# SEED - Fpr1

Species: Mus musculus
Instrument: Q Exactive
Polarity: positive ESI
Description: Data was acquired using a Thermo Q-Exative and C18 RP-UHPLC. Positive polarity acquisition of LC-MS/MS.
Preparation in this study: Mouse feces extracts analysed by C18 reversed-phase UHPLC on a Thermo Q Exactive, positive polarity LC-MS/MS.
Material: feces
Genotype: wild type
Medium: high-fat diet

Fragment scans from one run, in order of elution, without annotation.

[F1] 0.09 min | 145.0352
m/z,Relative intensity
56.9652,3
62.9294,4
84.9598,100
85.9631,3
97.0077,5
100.1119,3
102.9702,22
118.9674,3
120.9808,10
121.9661,23
122.0192,73

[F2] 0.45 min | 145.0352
m/z,Relative intensity
56.9652,3
72.0810,12
84.9598,100
85.9631,2
97.0077,6
98.0599,4
102.9703,21
112.1121,4
120.9808,8
121.9662,12
122.0192,73
129.1385,2
130.9821,2

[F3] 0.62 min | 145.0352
m/z,Relative intensity
56.9652,4
62.9294,3
72.0810,5
84.9597,100
97.0076,6
102.9702,23
103.9555,2
120.9808,9
121.9661,15
122.0191,77

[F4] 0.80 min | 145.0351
m/z,Relative intensity
56.9652,3
62.9294,2
72.0810,3
84.9598,100
85.9631,2
86.0965,7
97.0075,5
102.9702,23
120.9808,9
121.9662,15
122.0192,74

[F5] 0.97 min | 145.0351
m/z,Relative intensity
56.9652,4
62.9294,2
84.9598,100
85.9631,3
97.0076,5
102.9702,22
120.9808,9
121.9661,15
122.0192,71

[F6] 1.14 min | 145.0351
m/z,Relative intensity
56.9652,4
62.9294,3
84.9598,100
85.9631,3
97.0075,6
102.9702,21
120.9808,9
121.9661,18
122.0192,77

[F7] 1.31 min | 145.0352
m/z,Relative intensity
56.9652,4
62.9294,3
84.9598,100
85.9630,3
97.0077,6
102.9702,22
120.9809,9
121.9661,20
122.0192,81

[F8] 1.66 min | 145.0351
m/z,Relative intensity
56.9652,3
62.9294,3
84.9598,100
85.9632,3
97.0077,6
102.9702,23
103.9555,2
120.9808,9
121.9662,20
122.0192,80

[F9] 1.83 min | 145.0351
m/z,Relative intensity
56.9652,3
62.9294,4
84.9598,100
85.9630,2
97.0076,6
102.9702,22
120.9808,9
121.9661,24
122.0192,84

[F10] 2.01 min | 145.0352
m/z,Relative intensity
56.9652,3
62.9294,5
81.0144,2
84.9598,100
85.9631,3
97.0076,7
102.9702,20
103.9556,4
104.0082,2
120.9808,8
121.9661,34
122.0192,97

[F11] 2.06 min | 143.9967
m/z,Relative intensity
56.9652,5
70.0128,3
79.0180,20
84.9598,100
88.0232,11
97.0076,3
102.9702,22
120.0236,8
120.9808,10
121.9661,11
122.0192,24

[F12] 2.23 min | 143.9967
m/z,Relative intensity
56.9652,6
62.9294,2
70.0128,6
79.0180,44
84.9598,100
88.0231,23
97.0076,4
102.9702,21
120.0236,10
120.9808,8
121.9661,14
122.0192,26

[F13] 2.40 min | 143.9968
m/z,Relative intensity
56.9652,8
62.9294,2
70.0128,11
79.0180,65
84.9598,100
88.0232,35
97.0076,4
102.9702,21
120.0235,10
120.9808,9
121.9661,17
122.0192,30

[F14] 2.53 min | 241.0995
m/z,Relative intensity
67.0545,9
127.0123,100
128.0155,13
153.0277,3
154.0229,8
154.0775,2
165.0278,16
166.0312,3
167.0069,3
181.0591,64
182.0625,14
191.0433,8
192.0469,2
209.0540,58
210.0574,17
222.0857,65
223.0891,18
241.0995,31

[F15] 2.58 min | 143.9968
m/z,Relative intensity
56.9652,10
62.9294,3
70.0128,15
79.0180,92
84.9598,100
88.0232,44
97.0076,5
97.0284,2
102.9702,22
120.0236,10
120.9808,8
121.9661,20
122.0192,34

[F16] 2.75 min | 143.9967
m/z,Relative intensity
56.9652,9
62.9294,3
70.0128,16
79.0180,100
84.9597,77
88.0231,48
97.0076,3
102.9702,17
120.0235,9
120.9807,7
121.9661,21
122.0191,30

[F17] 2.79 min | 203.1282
m/z,Relative intensity
51.0130,4
84.9597,62
116.9657,5
129.1379,8
136.0424,6
138.9856,6
139.9820,100
143.9969,20
150.1150,11
162.0075,48
163.0000,12
171.1207,10
179.1184,12
179.9312,5
180.0165,6

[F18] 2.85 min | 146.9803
m/z,Relative intensity
64.9276,15
69.0338,9
72.0811,4
84.9598,7
85.0285,3
88.9526,6
97.0074,7
105.9538,8
122.0192,8
123.0227,5
123.9644,100
124.0149,35
142.0255,5
146.9804,4

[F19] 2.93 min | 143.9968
m/z,Relative intensity
56.9652,9
62.9294,2
70.0128,16
79.0180,100
84.9598,47
88.0232,48
97.0075,3
97.0283,3
102.9702,10
120.0236,5
120.9808,4
121.9661,14
122.0192,19

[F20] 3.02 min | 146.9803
m/z,Relative intensity
64.9276,16
69.0338,8
72.0810,4
83.0129,3
83.0492,4
84.0809,3
84.9599,6
88.9526,5
97.0078,6
105.9537,7
118.0649,3
121.9661,3
122.0193,7
123.0226,5
123.9644,100
124.0150,32
142.0255,4
146.9802,4

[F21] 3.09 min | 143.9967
m/z,Relative intensity
56.9652,9
62.9294,2
70.0128,17
79.0180,100
84.9598,47
88.0232,52
97.0076,3
97.0283,2
102.9702,10
120.0236,5
120.9808,4
121.9661,18
122.0192,21

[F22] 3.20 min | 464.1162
m/z,Relative intensity
86.0965,2
110.0717,2
236.0595,4
254.0699,15
341.1169,17
359.1283,100
360.1316,12
377.1378,30
378.1407,3
441.0976,7

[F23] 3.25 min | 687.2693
m/z,Relative intensity
60.9390,5
70.0655,5
120.1400,5
180.1018,8
343.1647,100
344.1680,11
419.4874,5
464.2195,18
466.2325,10
589.3010,26
613.0624,5

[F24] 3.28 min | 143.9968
m/z,Relative intensity
56.9653,9
62.9294,2
70.0129,16
79.0180,100
84.9598,39
88.0232,49
97.0076,2
102.9702,8
120.0236,5
120.9808,3
121.9661,17
122.0192,18

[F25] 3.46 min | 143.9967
m/z,Relative intensity
56.9652,9
62.9294,3
70.0128,16
79.0180,100
84.9597,33
88.0231,50
97.0075,2
102.9702,7
120.0235,4
120.9807,3
121.9661,17
122.0192,17

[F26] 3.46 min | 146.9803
m/z,Relative intensity
56.9652,3
64.9276,16
69.0339,6
84.0807,2
84.9597,5
88.9525,3
97.0075,4
105.9538,9
121.9658,2
122.0191,7
123.0226,3
123.9644,100
124.0150,27
124.0462,2
142.0260,2
146.9801,4

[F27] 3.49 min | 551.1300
m/z,Relative intensity
70.9268,6
108.0444,56
171.0113,8
220.9081,5
221.7725,7
260.0373,55
306.0757,9
343.1655,29
344.1688,7
492.9812,6
521.0572,6
551.1311,100

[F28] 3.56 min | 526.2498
m/z,Relative intensity
56.0500,4
61.0110,3
102.0549,2
104.0529,32
133.0318,38
150.0584,100
260.2968,2
273.2986,2
279.2307,2
353.2189,3

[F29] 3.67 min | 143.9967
m/z,Relative intensity
56.9652,8
62.9294,2
70.0128,17
79.0180,100
84.9597,27
88.0232,50
102.9702,6
120.0236,4
120.9809,3
121.9661,17
122.0192,17

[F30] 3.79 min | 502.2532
m/z,Relative intensity
89.9740,4
91.1207,4
140.0679,10
148.0761,4
151.1513,3
162.8582,3
166.0869,4
190.1996,4
194.0812,20
209.1046,59
210.1123,17
225.8674,4
255.1413,4
333.1801,100
334.1834,6
345.1457,38
350.7606,4
367.2267,7
411.2098,5
